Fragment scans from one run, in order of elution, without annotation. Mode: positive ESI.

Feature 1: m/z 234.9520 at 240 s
#m/z|интенсивность
145.007|6
193.944|15
198.926|20
199.925|8
210.953|13
214.924|3
216.946|26
221.091|10
225.116|13
234.954|100

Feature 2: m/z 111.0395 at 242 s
#m/z|интенсивность
79.018|52
87.007|11
88.024|91
91.028|10
96.008|11
97.029|100
99.013|14
105.015|8
106.038|10
109.041|11

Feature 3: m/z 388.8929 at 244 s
#m/z|интенсивность
236.869|26
290.887|23
316.853|51
332.863|47
334.859|26
352.868|38
370.877|26
386.902|31
387.236|24
388.890|100

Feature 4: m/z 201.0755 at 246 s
#m/z|интенсивность
182.980|36
183.976|16
184.985|33
201.073|100

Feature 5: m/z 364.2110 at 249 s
#m/z|интенсивность
182.084|16
218.095|9
247.088|11
306.179|9
313.120|9
320.370|9
326.190|14
335.203|9
335.705|10
364.213|100

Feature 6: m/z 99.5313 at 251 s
#m/z|интенсивность
79.019|63
88.024|100
97.027|44

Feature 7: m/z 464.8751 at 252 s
#m/z|интенсивность
251.080|31
368.885|77
392.838|84
410.844|50
428.840|37
430.850|47
446.858|100
447.854|35
457.500|30
464.874|66

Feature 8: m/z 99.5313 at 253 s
#m/z|интенсивность
88.024|100
95.866|2
97.010|15
97.031|15
97.052|4

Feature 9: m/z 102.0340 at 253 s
#m/z|интенсивность
79.017|18
79.095|5
84.959|44
88.023|100
97.026|24
100.035|15

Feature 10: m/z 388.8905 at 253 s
#m/z|интенсивность
300.897|17
316.846|23
350.870|22
352.877|28
354.890|21
368.887|43
370.885|51
372.901|20
386.886|19
388.892|100

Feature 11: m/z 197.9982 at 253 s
#m/z|интенсивность
128.062|27
157.142|10
159.872|9
162.982|24
174.982|100
176.050|6
178.974|11
192.989|19
194.988|13
198.001|100

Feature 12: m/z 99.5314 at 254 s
#m/z|интенсивность
79.018|17
80.996|14
86.954|3
88.023|100
97.028|38

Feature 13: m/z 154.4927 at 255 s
#m/z|интенсивность
113.964|41
115.971|35
116.004|24
117.052|31
124.996|32
131.987|29
132.971|20
133.980|100
134.941|29
151.989|36

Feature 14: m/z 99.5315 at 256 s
#m/z|интенсивность
79.018|44
81.919|2
82.014|9
88.024|100
89.018|2
90.007|10
91.026|11
92.071|1
97.028|52

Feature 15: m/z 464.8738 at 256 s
#m/z|интенсивность
314.851|43
368.888|36
374.832|30
406.359|31
428.852|58
439.202|31
446.859|100
448.856|34
463.267|37
464.877|84

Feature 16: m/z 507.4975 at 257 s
#m/z|интенсивность
175.989|36
224.136|44
248.907|27
345.188|32
404.227|32
448.330|27
496.237|26
498.501|88
499.003|55
507.493|100

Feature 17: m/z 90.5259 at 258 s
#m/z|интенсивность
79.019|100
88.022|96
89.025|34

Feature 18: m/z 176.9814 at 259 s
#m/z|интенсивность
102.087|14
115.967|22
139.957|17
158.969|57
176.983|100

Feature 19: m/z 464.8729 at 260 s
#m/z|интенсивность
314.854|24
350.874|31
368.893|21
374.825|30
376.697|20
393.832|25
412.830|32
430.841|22
439.405|24
446.864|100

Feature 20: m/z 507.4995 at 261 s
#m/z|интенсивность
248.914|30
252.075|21
321.926|23
348.984|21
370.971|21
434.792|22
451.505|27
498.505|84
504.366|21
507.501|100

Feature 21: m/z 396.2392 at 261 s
#m/z|интенсивность
196.909|39
232.129|34
232.939|39
301.910|46
324.993|33
367.876|37
393.258|35
393.716|43
394.250|46
396.236|100

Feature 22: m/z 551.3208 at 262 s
#m/z|интенсивность
224.892|31
233.117|32
309.181|38
491.079|32
507.086|30
507.460|30
521.859|37
526.826|32
540.032|42
551.324|100

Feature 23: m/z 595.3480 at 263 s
#m/z|интенсивность
101.061|45
107.074|31
133.084|42
157.091|40
196.081|35
341.056|42
423.261|34
442.095|36
502.814|34
595.356|100

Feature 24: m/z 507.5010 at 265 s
#m/z|интенсивность
321.925|15
351.368|15
395.863|17
480.481|15
482.174|14
486.406|15
498.491|58
498.997|18
505.331|25
507.500|100

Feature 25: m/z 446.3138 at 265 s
#m/z|интенсивность
110.072|25
156.075|100
218.162|24
234.863|30
262.917|28
268.124|31
271.924|57
342.815|23
360.786|33
428.843|42

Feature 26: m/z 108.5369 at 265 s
#m/z|интенсивность
79.019|100
86.031|64
87.007|83
89.963|54
90.951|34
96.878|18

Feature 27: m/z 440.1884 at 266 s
#m/z|интенсивность
186.989|9
214.988|8
217.154|8
232.996|12
251.007|12
349.008|14
367.015|8
431.182|26
431.683|11
440.189|100

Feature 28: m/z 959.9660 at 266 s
#m/z|интенсивность
253.102|6
453.350|6
643.365|5
676.355|8
782.158|7
811.594|6
841.273|6
899.105|6
957.964|8
959.963|100

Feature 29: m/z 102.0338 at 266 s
#m/z|интенсивность
78.969|16
84.960|100
85.275|4
86.629|4
88.021|22
90.524|13

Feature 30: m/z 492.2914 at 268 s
#m/z|интенсивность
89.059|25
223.926|18
232.931|13
261.161|14
339.848|12
381.203|13
382.713|11
454.834|13
489.296|11
492.290|100

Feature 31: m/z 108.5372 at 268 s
#m/z|интенсивность
79.019|67
86.008|100
87.001|71
90.947|93
96.013|84
99.016|54

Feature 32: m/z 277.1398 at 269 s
#m/z|интенсивность
212.919|13
230.926|16
231.931|12
233.074|11
233.912|12
248.940|16
251.076|11
254.103|9
268.959|13
277.143|100

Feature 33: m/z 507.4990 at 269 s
#m/z|интенсивность
359.872|29
370.316|24
437.393|26
452.783|39
454.929|39
461.913|24
498.498|33
499.331|26
505.948|46
507.501|100

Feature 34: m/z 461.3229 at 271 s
#m/z|интенсивность
132.101|16
150.115|3
174.077|2
227.206|3
269.152|2
270.248|2
347.111|2
392.838|2
443.311|3
461.324|100

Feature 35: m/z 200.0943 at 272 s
#m/z|интенсивность
85.104|42
95.084|79
155.142|88
158.013|73
159.009|37
167.995|99
172.026|34
176.023|100
186.007|36
198.092|47

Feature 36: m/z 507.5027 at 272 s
#m/z|интенсивность
133.084|52
284.858|39
325.967|34
342.934|34
369.391|43
395.488|51
412.056|36
498.490|55
505.330|38
507.499|100

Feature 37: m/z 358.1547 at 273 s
#m/z|интенсивность
210.116|21
228.129|21
246.135|19
278.141|19
296.153|95
314.164|100
316.199|18
332.171|33
333.181|19
358.155|74

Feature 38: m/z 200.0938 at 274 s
#m/z|интенсивность
140.000|68
155.149|64
159.967|100
161.010|44
176.019|54
180.092|84
186.002|70
188.087|38
195.021|36
198.106|72

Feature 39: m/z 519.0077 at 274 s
#m/z|интенсивность
186.990|13
247.932|20
304.104|11
341.947|12
386.478|11
498.493|44
507.497|100
508.005|39
516.511|24
517.283|12

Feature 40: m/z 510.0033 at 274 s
#m/z|интенсивность
229.919|9
404.985|8
429.685|8
473.314|7
480.579|7
498.494|38
498.989|16
507.283|9
507.498|100
507.996|27

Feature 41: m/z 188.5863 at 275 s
#m/z|интенсивность
134.941|54
152.951|89
155.061|8
170.962|100
172.084|43
176.974|48
184.019|32
186.017|6

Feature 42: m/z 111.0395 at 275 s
#m/z|интенсивность
79.019|97
87.003|37
88.023|100
91.074|6
91.963|10
97.027|28
100.035|54
100.066|4
109.039|25
111.043|15

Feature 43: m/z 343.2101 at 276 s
#m/z|интенсивность
171.123|6
182.086|6
240.232|100
241.235|28
247.075|6
303.877|7
307.900|5
312.889|6
333.047|6
343.212|22

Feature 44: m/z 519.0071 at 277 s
#m/z|интенсивность
311.981|11
319.932|22
386.474|11
395.480|18
460.505|13
498.492|77
498.996|36
499.508|14
507.505|100
508.015|14

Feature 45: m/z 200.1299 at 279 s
#m/z|интенсивность
97.968|18
97.992|13
155.922|11
174.969|14
176.973|16
188.961|10
191.125|37
192.139|27
194.991|13
200.127|100

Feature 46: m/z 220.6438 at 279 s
#m/z|интенсивность
98.975|12
180.920|12
191.127|36
193.949|20
196.145|18
200.131|100
200.257|15
200.948|11
209.137|42
218.142|19

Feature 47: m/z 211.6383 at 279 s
#m/z|интенсивность
115.969|24
172.974|25
181.976|35
188.988|27
191.939|49
200.131|89
200.955|24
202.127|28
202.144|24
209.140|100

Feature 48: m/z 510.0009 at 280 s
#m/z|интенсивность
103.075|23
117.092|19
161.118|18
442.477|15
451.495|18
458.923|15
498.494|75
498.988|19
507.501|100
508.001|15

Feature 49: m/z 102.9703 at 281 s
#m/z|интенсивность
79.020|25
82.908|5
84.962|100
88.024|54
97.028|62
102.970|47

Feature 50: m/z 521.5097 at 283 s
#m/z|интенсивность
150.971|15
386.473|15
451.487|26
498.496|81
498.993|19
507.500|100
507.985|16
508.493|15
516.506|52
519.304|18

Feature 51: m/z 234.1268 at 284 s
#m/z|интенсивность
188.984|28
194.961|40
204.004|39
205.112|29
222.009|39
222.742|33
223.119|55
225.122|26
232.127|58
234.127|100

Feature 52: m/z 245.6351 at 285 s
#m/z|интенсивность
188.974|15
212.975|26
214.118|18
222.012|32
223.119|25
225.122|16
232.126|35
234.127|100
240.020|39
243.131|68

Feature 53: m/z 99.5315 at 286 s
#m/z|интенсивность
77.998|25
88.023|100
97.008|51
97.028|32

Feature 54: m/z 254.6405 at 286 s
#m/z|интенсивность
225.126|19
232.942|17
234.126|51
234.953|100
235.954|24
236.947|18
240.017|20
242.112|21
243.131|30
252.963|77

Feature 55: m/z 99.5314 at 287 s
#m/z|интенсивность
79.020|49
87.014|11
88.023|100
97.003|9
97.029|59

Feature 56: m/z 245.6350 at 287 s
#m/z|интенсивность
97.992|97
134.942|83
163.097|78
205.006|63
220.943|75
223.115|70
226.121|67
241.041|65
243.132|100
244.123|100

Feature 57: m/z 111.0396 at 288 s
#m/z|интенсивность
79.014|36
88.026|100
93.990|27
97.031|65
99.013|85
100.011|11
100.033|12

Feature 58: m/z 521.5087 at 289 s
#m/z|интенсивность
321.927|14
350.881|10
433.935|13
498.495|68
499.001|10
499.109|10
507.500|100
507.998|12
516.501|22
519.352|14

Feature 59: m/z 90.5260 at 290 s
#m/z|интенсивность
79.019|34
88.024|100

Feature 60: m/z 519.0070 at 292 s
#m/z|интенсивность
216.073|10
228.905|11
247.931|16
249.173|10
321.930|17
424.475|10
498.493|29
507.500|100
507.999|12
516.502|21

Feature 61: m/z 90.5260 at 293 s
#m/z|интенсивность
79.019|36
88.023|100
90.524|4

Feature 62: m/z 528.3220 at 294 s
#m/z|интенсивность
103.076|12
117.091|9
463.230|10
473.801|9
489.305|8
498.496|12
507.497|17
519.008|8
525.312|11
528.323|100

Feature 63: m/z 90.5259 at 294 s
#m/z|интенсивность
79.017|100
79.077|26
79.723|12
88.024|84
90.523|38

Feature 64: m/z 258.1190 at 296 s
#m/z|интенсивность
103.074|34
110.104|29
113.963|32
134.941|40
176.023|31
185.911|27
197.031|26
241.057|35
252.147|28
258.118|100

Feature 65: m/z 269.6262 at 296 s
#m/z|интенсивность
207.990|17
225.052|23
232.928|23
235.112|24
244.121|18
249.114|49
252.963|43
258.121|100
267.118|37
267.145|18

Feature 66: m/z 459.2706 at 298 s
#m/z|интенсивность
102.058|30
141.057|19
148.062|42
230.242|29
312.211|62
380.860|19
424.826|18
442.935|26
454.809|23
457.280|100

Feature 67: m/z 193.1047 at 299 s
#m/z|интенсивность
121.101|18
124.010|19
133.921|25
134.998|18
156.961|16
174.973|76
176.982|100
181.046|23
188.971|24
190.029|19

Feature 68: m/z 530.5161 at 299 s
#m/z|интенсивность
235.898|28
350.885|34
359.902|26
408.823|26
411.790|33
461.323|29
473.081|27
498.492|47
507.498|100
528.346|40

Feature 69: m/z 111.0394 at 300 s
#m/z|интенсивность
79.018|48
81.935|35
87.006|32
88.022|100
97.028|37
98.032|30
100.031|28
102.010|6
106.033|23

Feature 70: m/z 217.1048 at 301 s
#m/z|интенсивность
84.959|9
166.000|6
176.979|6
187.122|6
189.013|10
194.988|5
196.104|7
197.988|7
217.107|100

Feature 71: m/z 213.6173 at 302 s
#m/z|интенсивность
95.087|37
170.962|37
182.936|40
185.024|40
191.955|44
194.109|43
202.113|63
202.962|40
203.038|60
211.121|100

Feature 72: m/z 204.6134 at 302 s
#m/z|интенсивность
91.041|22
131.012|14
172.027|19
179.032|18
181.033|14
184.076|29
185.027|76
195.947|25
202.109|100
202.216|29

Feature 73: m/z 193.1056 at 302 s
#m/z|интенсивность
82.015|18
135.036|19
140.963|19
174.000|18
174.977|63
175.010|14
176.979|100
181.069|27
186.028|19
188.975|20

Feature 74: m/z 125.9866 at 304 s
#m/z|интенсивность
84.963|100
89.963|30
120.985|37

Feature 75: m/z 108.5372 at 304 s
#m/z|интенсивность
87.001|19
88.023|20
89.017|6
89.964|23
90.947|28
91.029|22
95.009|10
96.012|28
97.029|100
106.036|28

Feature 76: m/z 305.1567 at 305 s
#m/z|интенсивность
109.099|8
187.126|7
233.069|7
237.076|6
258.902|7
268.886|6
286.063|7
287.202|11
298.000|6
305.158|100

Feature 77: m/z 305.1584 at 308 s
#m/z|интенсивность
189.123|6
189.978|9
233.070|8
258.913|8
263.074|6
278.869|9
280.943|8
285.113|9
289.109|10
305.158|100

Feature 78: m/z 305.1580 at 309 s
#m/z|интенсивность
209.049|8
227.054|5
239.142|8
240.895|7
244.900|10
258.915|9
286.108|6
297.144|8
298.082|7
305.156|100

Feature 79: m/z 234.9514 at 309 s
#m/z|интенсивность
155.126|56
202.954|48
212.026|38
217.931|46
218.086|17
221.029|23
223.953|44
224.930|46
232.289|16
234.954|100

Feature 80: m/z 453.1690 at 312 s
#m/z|интенсивность
109.105|5
130.053|5
196.988|5
386.192|5
404.190|6
408.181|5
413.706|7
437.195|5
442.151|5
453.168|100

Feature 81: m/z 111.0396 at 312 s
#m/z|интенсивность
87.503|22
89.505|5
90.007|17
90.526|82
91.876|5
96.508|29
98.511|39
99.534|100
109.035|28

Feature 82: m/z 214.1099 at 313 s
#m/z|интенсивность
95.086|52
109.101|32
140.000|45
158.012|68
167.994|47
176.023|57
183.175|66
186.008|76
194.098|23
204.016|100

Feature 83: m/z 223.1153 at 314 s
#m/z|интенсивность
140.002|48
158.012|46
167.998|28
176.022|16
183.173|35
186.007|57
192.092|14
194.191|16
197.000|16
204.018|100

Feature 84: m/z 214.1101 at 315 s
#m/z|интенсивность
95.086|31
97.101|25
140.001|51
158.012|48
183.176|50
186.010|79
191.122|27
193.948|26
203.108|35
204.018|100

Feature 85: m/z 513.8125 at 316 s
#m/z|интенсивность
103.087|75
133.084|54
148.060|93
287.151|51
294.869|59
460.399|68
494.821|53
508.504|55
511.292|51
512.264|100

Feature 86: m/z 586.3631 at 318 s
#m/z|интенсивность
89.060|5
117.083|5
133.086|5
147.095|5
283.903|5
468.749|5
478.805|5
501.809|5
583.857|15
586.363|100

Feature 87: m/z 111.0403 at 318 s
#m/z|интенсивность
79.021|36
87.004|28
88.023|100
97.028|31

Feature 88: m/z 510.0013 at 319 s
#m/z|интенсивность
147.102|12
192.081|11
238.960|16
455.497|13
498.492|61
507.499|100
507.814|11
508.001|39
508.499|19
510.002|15

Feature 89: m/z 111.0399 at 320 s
#m/z|интенсивность
79.018|100
88.023|76
97.028|63
99.017|31
104.870|6

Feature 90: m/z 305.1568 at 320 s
#m/z|интенсивность
183.061|11
234.861|10
278.875|14
288.927|9
294.904|9
295.139|7
297.896|9
303.100|8
303.235|5
305.159|100

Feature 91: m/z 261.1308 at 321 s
#m/z|интенсивность
101.056|2
209.988|1
220.117|5
221.078|5
238.982|4
261.130|100

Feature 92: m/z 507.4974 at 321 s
#m/z|интенсивность
117.090|23
147.101|19
291.977|16
321.895|14
400.468|17
452.784|17
468.794|16
489.492|13
498.500|71
507.500|100

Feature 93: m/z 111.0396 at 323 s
#m/z|интенсивность
79.017|26
85.903|5
88.023|97
95.986|7
97.029|100
97.990|18
105.014|28

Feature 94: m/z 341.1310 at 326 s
#m/z|интенсивность
136.922|9
172.945|20
190.953|46
192.947|6
208.961|6
223.924|6
230.112|6
264.920|7
323.122|17
341.131|100

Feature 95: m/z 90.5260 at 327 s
#m/z|интенсивность
79.019|76
79.308|3
88.023|100
88.523|12

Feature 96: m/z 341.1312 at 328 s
#m/z|интенсивность
136.919|16
154.933|12
172.944|9
190.954|38
206.921|6
305.105|10
323.121|15
332.394|6
339.221|6
341.134|100

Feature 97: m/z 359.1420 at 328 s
#m/z|интенсивность
136.922|7
154.932|10
172.944|15
190.952|36
208.963|9
265.887|7
323.115|8
341.130|100
342.133|11
359.140|93

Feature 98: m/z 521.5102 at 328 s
#m/z|интенсивность
85.104|18
256.966|10
265.871|9
395.487|10
453.957|17
498.496|64
498.976|12
507.498|100
508.020|12
518.275|9

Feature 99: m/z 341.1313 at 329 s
#m/z|интенсивность
154.934|40
156.922|16
172.941|26
190.951|96
208.965|27
323.115|32
324.121|34
338.062|18
339.274|17
341.132|100

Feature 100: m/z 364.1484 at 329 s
#m/z|интенсивность
136.914|28
185.902|31
190.955|100
209.046|32
266.903|27
341.130|84
342.136|27
347.123|33
347.164|31
359.145|66

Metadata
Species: Homo sapiens
Acquired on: maXis
Preparation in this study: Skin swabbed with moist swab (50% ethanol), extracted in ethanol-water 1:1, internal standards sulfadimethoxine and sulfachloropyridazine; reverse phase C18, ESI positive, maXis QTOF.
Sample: method: C18 reverse phase, ESI positive, maXis; extract: ethanol-water 1:1; clinical group: healthy; material: facial skin swab
Dataset: Shiseido skin samples
Keywords: skin, beauty products
MassIVE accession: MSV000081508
